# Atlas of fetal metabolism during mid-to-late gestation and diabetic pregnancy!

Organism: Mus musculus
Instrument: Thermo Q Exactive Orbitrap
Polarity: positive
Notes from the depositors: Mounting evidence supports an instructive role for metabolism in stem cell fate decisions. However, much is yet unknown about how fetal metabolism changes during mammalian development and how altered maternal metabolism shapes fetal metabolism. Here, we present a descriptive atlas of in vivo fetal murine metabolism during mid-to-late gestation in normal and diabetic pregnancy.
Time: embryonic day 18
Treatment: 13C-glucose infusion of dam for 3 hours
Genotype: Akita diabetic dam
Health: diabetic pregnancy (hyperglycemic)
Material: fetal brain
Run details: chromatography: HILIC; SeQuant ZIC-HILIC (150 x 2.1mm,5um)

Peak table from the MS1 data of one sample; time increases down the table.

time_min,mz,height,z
19.39,142.0054,2.1e4,-
19.39,212.0528,1.3e4,-
19.39,217.9495,7.7e3,-
19.39,169.0857,3.4e3,-
19.44,212.1308,4.2e4,-
19.44,212.0632,3.5e4,-
19.44,275.9774,6.0e3,-
19.44,104.0991,4.7e3,-
19.44,172.1693,3.8e3,-
19.44,216.1230,3.8e3,-
19.50,212.1270,4.8e4,-
19.50,212.1742,4.1e4,-
19.50,297.9594,3.2e4,-
19.50,300.9224,1.3e4,-
19.50,257.9668,8.1e3,-
19.50,258.9280,4.0e3,-
19.50,221.0737,3.4e3,-
19.50,119.0856,3.3e3,-
19.56,179.0102,4.4e3,-
19.56,415.9150,4.3e3,-
19.56,297.9474,3.9e3,-
19.62,117.0911,4.0e3,-
19.68,219.9824,3.4e4,-
19.68,400.8807,5.1e3,-
19.73,212.0149,4.1e4,-
19.80,212.0502,7.8e3,-
19.80,334.9604,4.2e3,-
19.85,197.0166,9.3e4,-
19.85,150.0759,5.0e3,-
19.85,239.9318,4.4e3,-
19.85,200.2009,3.5e3,-
19.91,76.0399,2.4e4,-
19.91,360.9014,5.0e3,-
19.91,397.9066,3.7e3,-
19.91,348.9772,3.7e3,-
19.91,286.2005,3.5e3,-
19.91,116.1072,3.4e3,-
19.97,195.9826,3.6e4,-
19.97,155.9900,8.1e3,-
19.97,240.0475,7.5e3,-
